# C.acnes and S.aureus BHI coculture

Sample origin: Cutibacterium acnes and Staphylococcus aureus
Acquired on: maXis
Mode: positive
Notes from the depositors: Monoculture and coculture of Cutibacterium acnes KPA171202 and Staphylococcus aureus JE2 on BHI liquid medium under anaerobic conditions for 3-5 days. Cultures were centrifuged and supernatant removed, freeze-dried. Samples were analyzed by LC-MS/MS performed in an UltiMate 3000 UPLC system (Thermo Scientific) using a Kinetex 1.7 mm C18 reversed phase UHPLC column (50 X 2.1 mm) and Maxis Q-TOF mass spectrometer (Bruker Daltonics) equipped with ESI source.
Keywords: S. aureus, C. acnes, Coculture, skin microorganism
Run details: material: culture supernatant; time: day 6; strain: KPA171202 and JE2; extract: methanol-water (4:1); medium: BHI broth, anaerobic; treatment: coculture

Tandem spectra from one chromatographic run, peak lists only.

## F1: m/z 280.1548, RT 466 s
# ++++, over 50%
120.0803 180.0398
# +++, 20 to 50%
233.0639 208.0355
# ++, 5 to 20%
134.0330 162.0315 164.0449 190.0238 121.0825 234.0690 187.0602 136.0520 205.0728
# +, up to 5%
193.0929

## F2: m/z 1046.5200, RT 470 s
# ++++, over 50%
1046.5170
# ++, 5 to 20%
245.1200 798.3243 440.2516 187.1037 166.0903 384.2221 112.1106 630.2831 310.1707 601.2513 613.2812 360.1915 169.1305

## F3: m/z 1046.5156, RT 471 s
# ++++, over 50%
1046.5144
# ++, 5 to 20%
245.1110 245.1358 244.1305 499.2849
# +, up to 5%
344.1807 308.1953 550.4944 583.3212 342.1832 1044.5135 267.1155 291.0941 261.1189

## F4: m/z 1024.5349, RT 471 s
# ++++, over 50%
295.1643 539.2842 392.2198 245.1118 583.3197 652.3735
# +++, 20 to 50%
780.4362 540.2881 373.1696 393.2195 455.2623 653.3782 355.1646 511.2886

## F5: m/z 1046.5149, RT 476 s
# ++++, over 50%
1046.5167
# ++, 5 to 20%
245.1122
# +, up to 5%
229.1563 849.4210 425.2370 511.3067 627.3458 395.2907 798.3338 584.3200 850.4045 244.1225 383.2224 1044.4465

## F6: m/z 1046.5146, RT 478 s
# ++++, over 50%
1046.5189
# +, up to 5%
245.1136 583.3242 917.4598 798.3340 802.4084 585.3268 392.2083 341.1833 850.3880 230.1154 820.2990 411.1911 295.1675

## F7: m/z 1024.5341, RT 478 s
# ++++, over 50%
539.2845 295.1648 392.2199 652.3697 245.1138
# +++, 20 to 50%
583.3204 511.2920 540.2927 780.4264 653.3712 314.1849 584.3275
# ++, 5 to 20%
373.1744 393.2217

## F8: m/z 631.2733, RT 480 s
# ++++, over 50%
229.0966
# +++, 20 to 50%
184.0755 230.1001
# ++, 5 to 20%
258.1063 183.0894 241.0821 188.0699 240.0970 223.0711 485.2081 255.1458
# +, up to 5%
257.0950 244.1231 276.1127

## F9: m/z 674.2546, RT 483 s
# ++++, over 50%
332.1449
# +++, 20 to 50%
235.0918 185.0918 244.1273 314.1327
# ++, 5 to 20%
229.1521 333.1525 315.1108 245.1274 211.1451 217.0813 157.0961 316.1579 226.1137

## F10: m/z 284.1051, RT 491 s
# ++++, over 50%
185.0708
# +++, 20 to 50%
167.0580 238.0975
# ++, 5 to 20%
213.0637 186.0752 168.0633 239.1012
# +, up to 5%
214.0685 268.0921 165.0969 155.0778 110.0721 135.0777 109.1021

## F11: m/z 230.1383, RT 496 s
# ++++, over 50%
183.0910
# +++, 20 to 50%
230.1397 124.0838
# ++, 5 to 20%
184.0946 107.0592 189.1113 149.0796 143.0663 138.0388 139.0462 170.0581 130.0507 168.0704 127.0877

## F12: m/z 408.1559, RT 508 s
# ++++, over 50%
170.0592
# ++, 5 to 20%
215.0818 171.0118 171.0635 261.0956 305.1079 124.0381 225.0372 137.0015 188.0691 193.0963 235.0805 155.0157 216.0883

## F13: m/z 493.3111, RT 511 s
# ++++, over 50%
493.3130
# +++, 20 to 50%
333.1848
# ++, 5 to 20%
432.2019 446.3464 116.0682 491.3974 243.1578 381.2784 203.0811 336.1498 132.0850 120.0793 166.0898 287.1837

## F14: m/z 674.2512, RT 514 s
# ++++, over 50%
332.1434
# +++, 20 to 50%
235.0944 157.0959
# ++, 5 to 20%
185.0904 333.1468 314.1363 116.0674 200.0910 315.0975 204.1031 472.3003 203.1096 244.1245
# +, up to 5%
295.1047

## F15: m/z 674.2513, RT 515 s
# ++++, over 50%
332.1440
# +++, 20 to 50%
185.0909 235.0924 244.1335 333.1532
# ++, 5 to 20%
157.0957 314.1269 167.0819 229.1540 236.0949 201.1236 357.1239 136.0778 174.9686

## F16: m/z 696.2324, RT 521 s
# ++++, over 50%
696.2316
# +++, 20 to 50%
453.1952 567.1904 324.1547 454.1977 203.1002 244.1289
# ++, 5 to 20%
678.2331 354.1287 568.2142 300.1538 622.0264 237.1216 163.0673

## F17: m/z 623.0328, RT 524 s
# ++++, over 50%
540.0054 623.0312
# +++, 20 to 50%
477.9894 558.0157 393.9699 455.9879 475.9930
# ++, 5 to 20%
413.9767 415.9718 331.9531 351.9592 541.0086 457.9841 289.9424

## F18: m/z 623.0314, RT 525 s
# ++++, over 50%
540.0056 623.0319
# +++, 20 to 50%
477.9887 558.0168 475.9933 393.9698 455.9875
# ++, 5 to 20%
413.9773 415.9718 331.9538 541.0068 351.9585 289.9421 395.9663

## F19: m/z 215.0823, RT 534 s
# ++++, over 50%
169.0748
# ++, 5 to 20%
170.0782 213.1161 168.1010 185.0686
# +, up to 5%
117.0574 143.0446 160.0874 133.1046 119.0517 126.0513 130.0627 175.0851 198.1775

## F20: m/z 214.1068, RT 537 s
# ++++, over 50%
169.0753
# ++, 5 to 20%
170.0819 185.0703 212.1550 142.0650 112.0760 142.0480
# +, up to 5%
135.1053 136.0749 186.0755 137.1286 198.1057 148.0841 168.1014

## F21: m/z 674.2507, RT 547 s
# ++++, over 50%
332.1450
# +++, 20 to 50%
185.0947 235.0920 244.1249
# ++, 5 to 20%
333.1443 157.0961 314.1373 242.1544 228.1042 183.1471 284.1194 344.1247 325.1829 279.1417

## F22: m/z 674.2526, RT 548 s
# ++++, over 50%
332.1436
# +++, 20 to 50%
185.0943 333.1519 235.0900
# ++, 5 to 20%
244.1263 174.9687 157.0971 314.1375 158.9816 199.1142 186.0956 240.0930 167.0791 395.2644

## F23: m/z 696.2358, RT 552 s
# ++++, over 50%
696.2333
# +++, 20 to 50%
453.1985 567.1933
# ++, 5 to 20%
282.2832 324.1573 694.4783 693.4901 239.0655 568.1971 229.1566 342.1749 325.1615 255.1370 203.1071

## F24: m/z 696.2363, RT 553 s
# ++++, over 50%
696.2316
# +++, 20 to 50%
453.1949 567.1907 324.1507
# ++, 5 to 20%
282.2812 354.1283 327.3375 203.1004 439.1972 568.1989 440.1866 201.1202 308.1324 229.1478

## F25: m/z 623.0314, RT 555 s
# ++++, over 50%
540.0067 623.0323
# +++, 20 to 50%
477.9902 558.0167 393.9700 475.9948 455.9857
# ++, 5 to 20%
413.9768 331.9514 415.9712 541.0098 351.9600 457.9852 289.9424

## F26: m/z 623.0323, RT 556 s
# ++++, over 50%
540.0065 623.0322
# +++, 20 to 50%
477.9906 558.0169 393.9706 475.9946
# ++, 5 to 20%
455.9873 415.9735 413.9774 541.0081 331.9539 351.9600 457.9852 289.9444

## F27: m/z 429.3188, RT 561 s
# ++++, over 50%
429.3179
# ++, 5 to 20%
171.0123 387.1931 182.1269 221.1615 107.0838 244.1260 132.0983
# +, up to 5%
319.3008 317.1379 241.1582 174.9818 270.1281 137.0730

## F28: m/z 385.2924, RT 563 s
# ++++, over 50%
385.2932
# ++, 5 to 20%
221.0880 383.2823 337.2299 176.0929 229.0591 213.1499
# +, up to 5%
180.0926 237.1093 367.1488 256.1470 138.0208 249.0729 149.1101

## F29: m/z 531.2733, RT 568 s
# ++++, over 50%
119.0841 229.1576
# +++, 20 to 50%
182.0451 248.9877 257.1457 133.1057 176.0656 155.0787 230.1073 120.0814 215.1381
# ++, 5 to 20%
187.1472 167.1155 298.0846

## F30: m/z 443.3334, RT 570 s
# ++++, over 50%
443.3356
# ++, 5 to 20%
310.1177 292.1187
# +, up to 5%
185.0774 267.0959 166.0472 166.0868 324.1005 236.9994 381.1291 379.1115 155.0489 158.0642 216.1393

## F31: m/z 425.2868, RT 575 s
# ++++, over 50%
425.2860
# ++, 5 to 20%
324.3214
# +, up to 5%
149.0179 174.9808 325.3307 120.0774 233.0714 224.0705 217.0055 102.0622 97.1041 363.1648 137.1000 162.0671

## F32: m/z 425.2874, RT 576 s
# ++++, over 50%
425.2882
# +++, 20 to 50%
324.3248
# ++, 5 to 20%
324.0996 325.3239 174.9843
# +, up to 5%
423.2245 215.1488 248.0867 123.0812 197.1368 249.0807 219.1336 281.1459 315.1178

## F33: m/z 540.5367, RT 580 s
# ++++, over 50%
256.2645 311.2947 540.5363 282.2785
# +++, 20 to 50%
284.2926 283.2702
# ++, 5 to 20%
257.2655 274.2757 285.0102 281.3006 226.0441 312.2992 225.0390 301.0572

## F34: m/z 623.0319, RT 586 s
# ++++, over 50%
540.0061 623.0323
# +++, 20 to 50%
477.9902 558.0159 475.9936 393.9712
# ++, 5 to 20%
455.9875 413.9789 415.9717 541.0084 331.9549 351.9594 457.9843 289.9427

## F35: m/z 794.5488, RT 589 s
# ++++, over 50%
551.3273 607.3879 663.4552 495.2650
# +++, 20 to 50%
608.3940 552.3314 664.4515 132.1021
# ++, 5 to 20%
496.2704 609.3979 136.0634 665.4611 553.3293
# +, up to 5%
439.2010

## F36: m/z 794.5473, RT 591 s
# ++++, over 50%
551.3280 607.3903 495.2664 663.4522
# +++, 20 to 50%
608.3930 552.3304 664.4529 496.2659
# ++, 5 to 20%
132.1008 439.2042 609.4020 665.4606 553.3306 136.0624

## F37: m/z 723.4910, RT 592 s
# ++++, over 50%
685.4352 495.2651
# +++, 20 to 50%
551.3281 607.3918 686.4379
# ++, 5 to 20%
663.4523 496.2698 552.3317 608.3946 439.2027 664.4584
# +, up to 5%
609.3969 440.2052 553.3422

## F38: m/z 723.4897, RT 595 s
# ++++, over 50%
685.4337
# +++, 20 to 50%
495.2628 551.3287 607.3915 686.4379
# ++, 5 to 20%
496.2671 663.4510 608.3944 552.3291 664.4584 439.2033
# +, up to 5%
609.3983 553.3383 497.2731

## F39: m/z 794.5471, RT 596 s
# ++++, over 50%
551.3273 607.3909 495.2649 663.4550
# +++, 20 to 50%
552.3294 608.3922 132.1009 496.2666 664.4575
# ++, 5 to 20%
439.1987 609.4017 497.2692 553.3327 130.0861

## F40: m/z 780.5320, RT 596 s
# ++++, over 50%
551.3276 607.3906 495.2635
# +++, 20 to 50%
663.4539 608.3940 664.4541 552.3281 496.2687
# ++, 5 to 20%
118.0857 609.3992 439.2014 116.0693 665.4619 553.3365

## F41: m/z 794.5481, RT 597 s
# ++++, over 50%
551.3265 607.3892 495.2654 663.4508
# +++, 20 to 50%
552.3314 608.3900 496.2713 664.4551
# ++, 5 to 20%
132.1014 439.2003 609.3995 553.3328 665.4638
# +, up to 5%
497.2730

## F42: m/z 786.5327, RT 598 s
# ++++, over 50%
124.0861
# +++, 20 to 50%
125.0823
# ++, 5 to 20%
551.3356 607.3900 495.2626 608.3893 552.3369 664.4556 663.4531 120.0999 126.0606
# +, up to 5%
665.4616 497.2810 496.2784

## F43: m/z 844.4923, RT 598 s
# ++++, over 50%
551.3296 182.0455 495.2648 607.3893 663.4530
# +++, 20 to 50%
664.4613 608.3945 552.3293 496.2659
# ++, 5 to 20%
180.1133 154.0476 183.0952 609.3911 182.0858

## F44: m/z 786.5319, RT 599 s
# ++++, over 50%
124.0863
# +++, 20 to 50%
125.0805
# ++, 5 to 20%
495.2673 607.3878 551.3277 663.4544 552.3306 608.3898
# +, up to 5%
496.2728 229.1565 126.0709 123.0886 665.4611 127.0910

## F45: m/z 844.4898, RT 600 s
# ++++, over 50%
551.3281 182.0440 663.4555 607.3930 495.2639 608.3896
# +++, 20 to 50%
552.3367 664.4583 496.2648
# ++, 5 to 20%
439.2012 609.3958 183.0910 182.0816 183.0518

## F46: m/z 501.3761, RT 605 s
# ++++, over 50%
501.3762
# ++, 5 to 20%
227.0181 334.2443 485.3149 461.2688 464.3610 182.0455 132.1002 310.1443 298.1086 137.0997
# +, up to 5%
241.1011 178.0922 237.0417

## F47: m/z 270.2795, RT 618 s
# ++++, over 50%
225.1616 270.2831
# +++, 20 to 50%
226.1485 167.1168 168.1044
# ++, 5 to 20%
189.1140 148.0889 207.1491 226.1048 122.0957 98.0591 180.0652 231.1175 208.1457

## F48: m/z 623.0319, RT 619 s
# ++++, over 50%
623.0312 540.0060
# +++, 20 to 50%
477.9895 558.0178 475.9943 393.9697
# ++, 5 to 20%
455.9881 413.9779 415.9721 541.0073 331.9540 351.9597 289.9423 457.9861

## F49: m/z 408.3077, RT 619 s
# ++++, over 50%
250.1774
# +++, 20 to 50%
178.1181 206.1510 266.1729
# ++, 5 to 20%
108.0411 164.1016 251.1787 150.0889 192.1370 221.1781 136.0726 137.0783 122.0546 137.0069

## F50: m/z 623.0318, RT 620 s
# ++++, over 50%
623.0314 540.0057
# +++, 20 to 50%
477.9896 558.0151 475.9926 393.9702 455.9868
# ++, 5 to 20%
413.9755 415.9726 331.9535 351.9590 541.0093 287.9478 457.9846

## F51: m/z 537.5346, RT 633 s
# ++++, over 50%
282.2793
# ++, 5 to 20%
283.2830 299.3057 281.2947
# +, up to 5%
300.3081 254.2476 284.2899

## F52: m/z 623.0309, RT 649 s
# ++++, over 50%
623.0310 540.0059
# +++, 20 to 50%
477.9887 558.0159 393.9702 475.9931 455.9869
# ++, 5 to 20%
415.9723 413.9789 331.9543 541.0078 457.9854 351.9614 395.9698

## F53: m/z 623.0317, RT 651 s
# ++++, over 50%
540.0048 623.0303
# +++, 20 to 50%
477.9901 558.0164 475.9939 393.9702 455.9866
# ++, 5 to 20%
331.9540 413.9754 351.9617 415.9744 541.0089 289.9434 478.9884

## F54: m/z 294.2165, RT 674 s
# ++++, over 50%
249.1611
# +++, 20 to 50%
221.1641 247.1460 294.2186 125.0702
# ++, 5 to 20%
137.0689 292.2039 250.1682 134.0978 158.0610 165.1040 193.1360 191.1176 224.0938

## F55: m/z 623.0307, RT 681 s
# ++++, over 50%
623.0309 540.0045
# +++, 20 to 50%
558.0115 477.9925 393.9692 475.9951 455.9869
# ++, 5 to 20%
331.9540 413.9782 415.9755 457.9805 373.9636 351.9619 541.0021

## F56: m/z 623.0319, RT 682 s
# ++++, over 50%
540.0077 623.0306
# +++, 20 to 50%
558.0205 477.9906 331.9549 475.9972
# ++, 5 to 20%
413.9786 393.9739 541.0111 455.9867 415.9691 269.9403 351.9609 291.9398

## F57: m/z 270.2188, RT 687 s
# ++++, over 50%
225.1592 168.1023 226.1458
# +++, 20 to 50%
207.1473 224.1303 140.1074
# ++, 5 to 20%
167.1194 270.2203 230.1407 169.0908 126.0890 98.0609 208.1489 150.0979

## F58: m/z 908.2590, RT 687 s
# ++++, over 50%
355.0699 239.0938 429.0891 359.0252 225.0406 299.0634
# +++, 20 to 50%
356.0695 240.0965 360.0266 295.1034 431.0818 241.0921 430.0919 167.0563

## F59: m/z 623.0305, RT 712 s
# ++++, over 50%
540.0057 623.0331 477.9907
# +++, 20 to 50%
558.0168 455.9844 393.9733
# ++, 5 to 20%
413.9725 475.9978 541.0142 291.9394 226.0128 415.9639 333.9491 476.9931

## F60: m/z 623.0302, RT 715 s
# ++++, over 50%
623.0345 540.0046
# +++, 20 to 50%
477.9916 558.0162 475.9922 393.9680 455.9857 415.9755
# ++, 5 to 20%
540.9956 289.9412 333.9584 413.9764 331.9500 457.9835

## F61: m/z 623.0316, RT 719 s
# ++++, over 50%
540.0057 623.0315
# +++, 20 to 50%
477.9928 455.9901 558.0186 475.9910
# ++, 5 to 20%
395.9686 413.9719 331.9554 393.9637 125.9914 289.9453 154.9691 248.9807

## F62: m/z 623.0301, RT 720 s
# ++++, over 50%
540.0016 623.0347
# +++, 20 to 50%
558.0129 393.9731
# ++, 5 to 20%
477.9884 476.0099 333.9391 352.9469 415.9728 413.9721 541.0178 621.4166 457.9675 329.9673

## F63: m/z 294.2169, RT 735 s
# ++++, over 50%
249.1612
# +++, 20 to 50%
247.1426 221.1637 294.2205
# ++, 5 to 20%
193.1343 248.1467 137.0719 134.0939 158.0590 125.0698 250.1669 172.0887 201.0993 127.0766

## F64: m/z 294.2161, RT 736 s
# ++++, over 50%
249.1606
# +++, 20 to 50%
294.2152 247.1430 221.1646 250.1580
# ++, 5 to 20%
125.0720 137.0698 158.0608 162.0934 239.1395 292.2042 222.1663 219.1485 201.1044

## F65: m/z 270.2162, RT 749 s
# ++++, over 50%
225.1597 226.1448
# +++, 20 to 50%
168.0992 270.2169 207.1491
# ++, 5 to 20%
225.1263 167.1180 169.0830 98.0604 105.0666 140.1051 141.0918 208.1488 210.1097

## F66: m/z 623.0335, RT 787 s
# ++++, over 50%
540.0064 623.0325
# +++, 20 to 50%
477.9907 558.0180 475.9943 393.9703
# ++, 5 to 20%
455.9872 331.9521 415.9740 541.0073 413.9781 351.9600 457.9837 329.9575

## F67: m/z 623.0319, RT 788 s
# ++++, over 50%
540.0064 623.0320
# +++, 20 to 50%
477.9889 558.0173 393.9703 475.9953
# ++, 5 to 20%
455.9887 413.9764 541.0091 415.9715 331.9544 289.9446 351.9595 457.9826

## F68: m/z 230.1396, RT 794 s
# ++++, over 50%
230.1367
# +++, 20 to 50%
124.0857
# ++, 5 to 20%
107.0618 148.0854 204.9710 149.0785 158.9302 189.1103 213.9215 98.0943 210.9202 185.1046
# +, up to 5%
129.0703 153.0366

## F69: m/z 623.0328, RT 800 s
# ++++, over 50%
540.0054 623.0315
# +++, 20 to 50%
477.9893 558.0161 393.9704 455.9875
# ++, 5 to 20%
475.9926 415.9725 413.9769 541.0085 331.9542 351.9593 457.9836 289.9427

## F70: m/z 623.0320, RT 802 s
# ++++, over 50%
540.0068 623.0323
# +++, 20 to 50%
477.9903 558.0171 393.9703 475.9950 455.9866
# ++, 5 to 20%
413.9775 415.9729 331.9533 541.0095 351.9591 289.9430 457.9848

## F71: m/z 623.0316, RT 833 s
# ++++, over 50%
540.0054 623.0308
# +++, 20 to 50%
477.9887 558.0155 393.9699 475.9933
# ++, 5 to 20%
455.9869 413.9775 415.9726 541.0074 331.9534 351.9602 457.9828 289.9436
